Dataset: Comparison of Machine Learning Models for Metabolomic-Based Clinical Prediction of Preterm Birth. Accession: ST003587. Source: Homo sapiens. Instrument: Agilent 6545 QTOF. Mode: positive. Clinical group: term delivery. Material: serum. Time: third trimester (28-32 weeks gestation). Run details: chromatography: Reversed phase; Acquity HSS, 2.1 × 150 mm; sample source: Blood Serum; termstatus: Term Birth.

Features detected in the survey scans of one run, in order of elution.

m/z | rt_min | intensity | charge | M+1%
287.632 | 9.54 | 5.8e2 | - | -
604.291 | 9.54 | 6.4e2 | - | -
260.639 | 9.55 | 1.2e3 | 2 | 34
504.304 | 9.55 | 1.1e3 | - | -
482.323 | 9.55 | 3.0e3 | - | -
462.292 | 9.55 | 1.0e3 | - | -
200.200 | 9.56 | 8.7e2 | - | -
568.337 | 9.56 | 7.0e2 | - | -
283.187 | 9.56 | 5.8e2 | - | -
461.790 | 9.57 | 3.0e3 | - | -
616.461 | 9.57 | 8.6e2 | - | -
357.277 | 9.57 | 6.9e2 | - | -
566.319 | 9.57 | 1.8e3 | 1 | 30
291.646 | 9.57 | 1.7e3 | 2 | 38
450.297 | 9.58 | 7.9e2 | - | -
622.389 | 9.59 | 1.5e3 | 2 | 66
458.811 | 9.60 | 2.0e3 | 2 | 56
373.197 | 9.60 | 1.3e3 | - | -
126.961 | 9.60 | 5.8e2 | - | -
284.330 | 9.60 | 2.1e3 | 1 | 27
600.877 | 9.60 | 1.4e3 | - | -
78.999 | 9.60 | 5.9e2 | - | -
347.160 | 9.61 | 1.2e3 | 1 | 30
600.375 | 9.62 | 2.2e3 | 1 | 30
168.577 | 9.62 | 6.5e2 | - | -
333.166 | 9.62 | 7.3e2 | - | -
285.101 | 9.63 | 6.3e2 | - | -
347.181 | 9.63 | 1.5e3 | - | -
313.096 | 9.63 | 1.4e3 | - | -
311.125 | 9.63 | 1.0e3 | - | -
252.126 | 9.63 | 8.3e2 | - | -
899.588 | 9.63 | 6.0e2 | - | -
500.273 | 9.64 | 2.7e3 | 1 | 27
855.562 | 9.64 | 1.3e3 | - | -
437.299 | 9.64 | 8.4e2 | - | -
211.100 | 9.64 | 7.7e2 | - | -
282.623 | 9.64 | 7.2e2 | - | -
526.298 | 9.65 | 3.1e3 | 1 | 23
258.623 | 9.65 | 2.0e3 | 2 | 41
335.217 | 9.65 | 1.1e3 | - | -
597.898 | 9.65 | 9.2e2 | 2 | 64
548.273 | 9.65 | 8.6e2 | - | -
619.910 | 9.65 | 6.8e2 | - | -
572.434 | 9.66 | 9.2e2 | - | -
436.798 | 9.66 | 1.8e3 | - | -
270.623 | 9.66 | 1.2e3 | - | -
524.273 | 9.67 | 1.3e3 | - | -
578.362 | 9.67 | 2.9e3 | 2 | 56
428.285 | 9.67 | 8.6e2 | 2 | 42
140.068 | 9.68 | 3.4e3 | - | -
293.150 | 9.68 | 1.8e3 | 1 | 17
334.198 | 9.68 | 4.2e3 | - | -
576.386 | 9.68 | 7.7e2 | - | -
627.297 | 9.69 | 3.3e3 | - | -
303.646 | 9.69 | 1.3e3 | 2 | 30
621.280 | 9.69 | 1.1e3 | - | -
856.566 | 9.69 | 6.9e2 | - | -
294.206 | 9.70 | 1.2e3 | - | -
281.642 | 9.70 | 7.7e2 | - | -
619.255 | 9.70 | 7.6e2 | - | -
579.365 | 9.70 | 6.6e2 | - | -
289.631 | 9.70 | 2.2e3 | - | -
546.794 | 9.70 | 1.2e3 | 2 | 87
335.200 | 9.70 | 6.7e2 | - | -
853.529 | 9.70 | 6.2e2 | 1 | 43
604.290 | 9.71 | 2.1e3 | 1 | 28
287.129 | 9.71 | 2.0e3 | 1 | 30
798.977 | 9.71 | 1.3e3 | 2 | 94
550.301 | 9.71 | 1.2e3 | 2 | 52
271.658 | 9.71 | 1.0e3 | 2 | 47
835.978 | 9.71 | 7.2e2 | 2 | 107
287.632 | 9.71 | 2.4e3 | 2 | 26
558.292 | 9.71 | 1.5e3 | - | -
548.298 | 9.71 | 1.4e3 | 2 | 68
559.294 | 9.71 | 9.6e2 | 2 | 39
483.246 | 9.71 | 7.9e2 | - | -
844.474 | 9.71 | 7.7e2 | 2 | 94
372.525 | 9.71 | 6.4e2 | - | -
642.244 | 9.71 | 6.0e2 | - | -
288.632 | 9.72 | 4.4e3 | 2 | 35
607.401 | 9.72 | 1.1e3 | 1 | 37
563.311 | 9.72 | 8.5e2 | - | -
290.131 | 9.72 | 6.3e2 | - | -
200.201 | 9.72 | 3.6e3 | 1 | 13
813.985 | 9.72 | 1.5e3 | 2 | 87
678.294 | 9.72 | 6.9e2 | - | -
567.369 | 9.72 | 6.7e2 | - | -
564.304 | 9.72 | 6.0e2 | - | -
551.311 | 9.73 | 2.4e3 | 2 | 52
560.296 | 9.73 | 8.4e2 | 2 | 44
811.536 | 9.73 | 2.5e3 | 1 | 37
575.884 | 9.73 | 1.1e3 | - | -
628.298 | 9.73 | 9.8e2 | - | -
325.669 | 9.73 | 6.4e2 | - | -
810.977 | 9.73 | 5.8e2 | 2 | 78
563.373 | 9.74 | 1.7e3 | 1 | 30
300.633 | 9.74 | 1.1e3 | 2 | 36
634.306 | 9.74 | 8.6e2 | - | -
519.348 | 9.74 | 2.6e3 | - | -
514.393 | 9.74 | 6.7e2 | - | -
453.244 | 9.75 | 2.4e3 | 1 | 20
651.296 | 9.75 | 5.7e2 | - | -
470.367 | 9.76 | 9.3e2 | - | -
475.323 | 9.76 | 3.9e3 | 1 | 21
140.068 | 9.77 | 3.1e3 | - | -
554.373 | 9.77 | 9.7e2 | - | -
341.207 | 9.77 | 9.1e2 | - | -
426.340 | 9.77 | 8.5e2 | - | -
415.287 | 9.77 | 6.4e2 | - | -
406.271 | 9.77 | 6.0e2 | - | -
379.171 | 9.77 | 9.5e2 | - | -
219.195 | 9.78 | 2.8e3 | 1 | 15
236.221 | 9.78 | 1.4e3 | - | -
414.785 | 9.78 | 1.5e3 | - | -
553.871 | 9.78 | 1.4e3 | 1 | 27
314.340 | 9.78 | 1.1e3 | - | -
382.315 | 9.78 | 5.9e2 | - | -
556.851 | 9.79 | 2.3e3 | 2 | 37
417.764 | 9.79 | 2.2e3 | - | -
327.212 | 9.79 | 6.1e2 | - | -
528.408 | 9.80 | 7.5e2 | - | -
411.270 | 9.81 | 2.2e3 | 1 | 30
454.291 | 9.81 | 1.5e3 | 1 | 35
556.349 | 9.81 | 4.0e3 | 1 | 21
363.176 | 9.81 | 1.4e3 | - | -
149.023 | 9.81 | 7.7e2 | - | -
534.838 | 9.82 | 3.3e3 | - | -
695.436 | 9.82 | 6.5e2 | - | -
347.161 | 9.82 | 1.4e3 | 1 | 26
471.287 | 9.82 | 7.0e2 | 3 | 80
437.192 | 9.84 | 2.3e3 | 1 | 23
202.590 | 9.84 | 1.8e3 | 2 | 22
179.588 | 9.84 | 8.1e2 | - | -
372.345 | 9.84 | 6.6e2 | - | -
767.511 | 9.84 | 3.7e3 | 1 | 33
531.858 | 9.84 | 2.1e3 | - | -
391.163 | 9.84 | 1.7e3 | 1 | 23
307.187 | 9.84 | 6.8e2 | - | -
673.924 | 9.85 | 7.8e2 | - | -
392.772 | 9.85 | 6.3e2 | - | -
295.165 | 9.85 | 6.3e2 | - | -
263.197 | 9.86 | 7.2e2 | - | -
532.360 | 9.86 | 1.2e3 | - | -
311.197 | 9.86 | 1.2e3 | - | -
673.422 | 9.87 | 9.6e2 | - | -
762.555 | 9.87 | 6.5e2 | 1 | 43
379.207 | 9.87 | 1.9e3 | 1 | 23
456.611 | 9.88 | 7.4e2 | - | -
580.290 | 9.89 | 6.9e2 | - | -
397.233 | 9.89 | 6.2e2 | - | -
271.187 | 9.89 | 1.3e3 | - | -
510.346 | 9.90 | 1.4e3 | - | -
297.145 | 9.90 | 9.8e2 | 2 | 32
501.332 | 9.90 | 9.4e2 | - | -
339.213 | 9.91 | 3.6e3 | 1 | 17
434.224 | 9.92 | 6.3e2 | - | -
649.433 | 9.92 | 5.8e2 | - | -
509.845 | 9.92 | 2.6e3 | - | -
651.409 | 9.93 | 1.6e3 | 2 | 72
373.236 | 9.93 | 1.5e3 | - | -
333.166 | 9.93 | 7.7e2 | - | -
501.834 | 9.93 | 7.3e2 | - | -
648.931 | 9.94 | 7.6e2 | - | -
365.192 | 9.94 | 6.7e2 | - | -
317.207 | 9.95 | 6.3e2 | - | -
489.338 | 9.95 | 3.2e3 | - | -
546.354 | 9.95 | 1.5e3 | 1 | 36
626.918 | 9.95 | 9.8e2 | - | -
315.193 | 9.95 | 9.6e2 | - | -
718.528 | 9.95 | 9.6e2 | 1 | 40
421.745 | 9.95 | 6.8e2 | - | -
568.335 | 9.95 | 5.8e2 | - | -
310.156 | 9.97 | 2.3e3 | 1 | 20
328.179 | 9.97 | 7.1e2 | - | -
194.593 | 9.97 | 1.7e3 | 2 | 32
215.106 | 9.97 | 1.4e3 | 2 | 35
142.976 | 9.97 | 1.2e3 | - | -
627.420 | 9.97 | 7.2e2 | - | -
185.588 | 9.98 | 3.2e3 | 2 | 22
206.101 | 9.98 | 1.7e3 | 2 | 23
249.183 | 9.98 | 1.5e3 | - | -
393.157 | 9.98 | 1.4e3 | - | -
101.950 | 9.98 | 1.4e3 | - | -
449.148 | 9.98 | 8.0e2 | - | -
269.137 | 9.98 | 7.8e2 | - | -
203.106 | 9.98 | 5.8e2 | - | -
161.096 | 9.98 | 1.7e3 | - | -
299.161 | 9.98 | 1.3e3 | - | -
332.221 | 9.98 | 9.6e2 | - | -
107.966 | 9.98 | 8.4e2 | - | -
237.112 | 9.98 | 5.9e2 | - | -
370.257 | 9.99 | 1.9e3 | 1 | 23
209.117 | 9.99 | 1.0e3 | - | -
570.354 | 9.99 | 8.5e2 | 1 | 33
363.156 | 9.99 | 7.3e2 | - | -
487.832 | 9.99 | 3.0e3 | 2 | 50
629.898 | 10.00 | 1.6e3 | 2 | 46
479.319 | 10.00 | 1.1e3 | 2 | 50
519.984 | 10.01 | 6.6e2 | - | -
476.273 | 10.02 | 3.5e3 | 1 | 23
